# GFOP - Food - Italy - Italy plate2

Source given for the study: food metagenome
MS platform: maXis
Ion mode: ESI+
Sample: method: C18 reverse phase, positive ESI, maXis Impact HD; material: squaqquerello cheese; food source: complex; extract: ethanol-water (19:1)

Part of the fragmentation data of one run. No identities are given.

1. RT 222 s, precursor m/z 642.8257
m/z: 130.050,147.077,173.129,201.124,216.098,216.135,227.104,244.130,245.133,503.246
Rel. Int.: 3,21,13,7,4,3,6,100,12,3

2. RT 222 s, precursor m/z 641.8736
m/z: 129.103,130.051,147.077,173.129,201.124,216.098,216.135,227.104,244.130,245.133
Rel. Int.: 3,4,22,14,8,4,4,7,100,13

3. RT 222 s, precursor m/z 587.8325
m/z: 86.097,110.072,226.118,231.124,244.094,355.161,506.966,519.318,549.647,549.980
Rel. Int.: 79,67,79,68,51,86,52,100,87,100

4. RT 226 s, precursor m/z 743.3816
m/z: 136.075,143.118,200.103,201.088,218.114,233.129,261.123,658.328,658.827,659.328
Rel. Int.: 19,46,27,28,28,100,37,79,50,24

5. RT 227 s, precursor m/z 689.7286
m/z: 147.077,173.129,201.124,226.119,227.103,244.130,245.132,354.214,425.251,524.320
Rel. Int.: 24,28,13,14,8,100,13,12,10,12

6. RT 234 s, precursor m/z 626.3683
m/z: 129.102,136.076,226.120,355.164,541.012,549.648,549.984,622.029,623.034,624.036
Rel. Int.: 4,4,6,4,12,5,6,5,100,24

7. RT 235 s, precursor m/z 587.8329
m/z: 86.097,102.056,110.072,226.120,231.125,355.162,431.931,519.315,549.648,549.981
Rel. Int.: 66,57,71,96,78,92,53,92,88,100

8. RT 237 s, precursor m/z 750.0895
m/z: 169.135,185.167,197.130,200.105,201.089,213.163,226.121,354.218,425.254,524.324
Rel. Int.: 79,100,46,42,46,47,55,41,42,47

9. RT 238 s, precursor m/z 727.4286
m/z: 86.098,129.104,147.078,173.130,201.125,226.118,244.131,245.135,354.218,524.323
Rel. Int.: 18,22,26,14,12,12,100,14,12,12

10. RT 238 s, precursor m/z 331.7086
m/z: 86.098,113.109,120.083,141.105,155.120,175.121,253.169,288.207,305.166,322.192
Rel. Int.: 75,49,65,86,40,81,57,100,67,80

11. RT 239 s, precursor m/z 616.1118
m/z: 86.098,226.122,244.097,355.166,472.226,519.324,549.655,549.990,550.326,582.678
Rel. Int.: 100,75,46,70,60,57,83,77,50,52

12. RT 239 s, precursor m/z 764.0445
m/z: 110.074,120.083,129.104,136.078,207.116,235.111,283.148,311.145,355.205,382.182
Rel. Int.: 21,48,19,100,94,75,36,15,14,37

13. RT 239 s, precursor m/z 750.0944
m/z: 198.127,226.122,355.167,426.243,454.237,525.275,568.308,585.333,596.349,624.345
Rel. Int.: 12,62,81,11,51,20,10,100,9,28

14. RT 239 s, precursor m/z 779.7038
m/z: 110.074,129.105,136.077,226.159,235.147,256.147,284.144,405.736,777.424,779.704
Rel. Int.: 19,69,35,29,32,25,43,34,100,83

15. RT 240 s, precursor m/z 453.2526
m/z: 86.099,102.057,157.063,200.143,216.101,253.170,288.208,305.166,322.192,435.278
Rel. Int.: 56,51,56,67,63,54,64,83,100,95

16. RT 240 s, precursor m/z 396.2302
m/z: 84.047,86.099,175.122,181.064,183.116,253.170,288.208,294.149,305.165,322.192
Rel. Int.: 53,45,56,49,48,51,72,55,76,100

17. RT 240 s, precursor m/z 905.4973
m/z: 244.097,358.142,471.227,662.408,740.415,758.427,759.427,888.471,889.474,905.497
Rel. Int.: 2,2,2,1,1,3,1,1,1,100

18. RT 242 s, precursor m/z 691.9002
m/z: 226.121,355.164,519.320,549.651,549.985,550.320,583.010,646.894,647.395,662.404
Rel. Int.: 40,44,47,66,69,36,36,100,77,46

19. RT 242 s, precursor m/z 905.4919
m/z: 244.094,358.138,359.136,471.222,662.406,740.411,758.424,759.424,888.464,905.492
Rel. Int.: 2,3,1,2,1,1,4,1,1,100

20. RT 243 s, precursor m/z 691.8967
m/z: 226.120,355.162,519.317,549.648,549.983,550.317,583.005,646.890,647.391,662.400
Rel. Int.: 41,40,49,66,60,34,30,100,80,41

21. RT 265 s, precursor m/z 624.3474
m/z: 183.114,201.124,393.971,413.978,455.990,475.995,477.991,540.008,558.019,622.032
Rel. Int.: 1,4,2,2,2,3,4,10,4,100

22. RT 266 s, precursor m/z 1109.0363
m/z: 183.149,211.146,212.104,415.236,416.239,422.242,950.963,951.467,951.970,1109.038
Rel. Int.: 20,32,46,100,24,17,44,33,18,56

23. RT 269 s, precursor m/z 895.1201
m/z: 120.081,323.173,392.195,395.232,410.205,491.263,526.273,640.369,641.372,685.827
Rel. Int.: 22,47,67,28,40,33,22,100,31,22

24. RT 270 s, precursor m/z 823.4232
m/z: 120.082,323.173,392.193,395.230,410.205,473.214,491.267,640.369,775.390,775.896
Rel. Int.: 32,74,100,35,61,45,36,79,54,36

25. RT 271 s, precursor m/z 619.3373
m/z: 120.082,204.136,217.135,219.150,227.104,245.130,247.145,326.173,351.204,540.008
Rel. Int.: 80,15,33,100,40,22,54,29,24,25

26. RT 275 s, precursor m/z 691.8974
m/z: 226.121,355.163,519.315,549.650,549.984,550.317,583.006,646.892,647.395,662.400
Rel. Int.: 40,55,44,80,67,41,36,100,70,46

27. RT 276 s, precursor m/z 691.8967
m/z: 226.119,355.163,435.276,519.318,549.649,549.984,550.318,582.672,646.889,647.390
Rel. Int.: 71,60,47,78,79,84,58,47,100,92

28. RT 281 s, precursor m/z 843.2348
m/z: 86.098,120.081,226.119,245.187,354.215,838.510,839.014,840.428,840.930,841.432
Rel. Int.: 40,100,27,59,30,29,25,45,58,23

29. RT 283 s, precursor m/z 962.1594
m/z: 120.081,219.135,323.172,332.220,392.195,410.206,491.262,840.485,948.462,948.961
Rel. Int.: 31,56,65,30,100,55,58,54,40,38

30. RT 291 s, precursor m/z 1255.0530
m/z: 292.131,421.175,441.310,730.957,825.958,882.501,941.041,941.542,942.044,942.545
Rel. Int.: 16,19,10,10,10,10,98,100,56,24
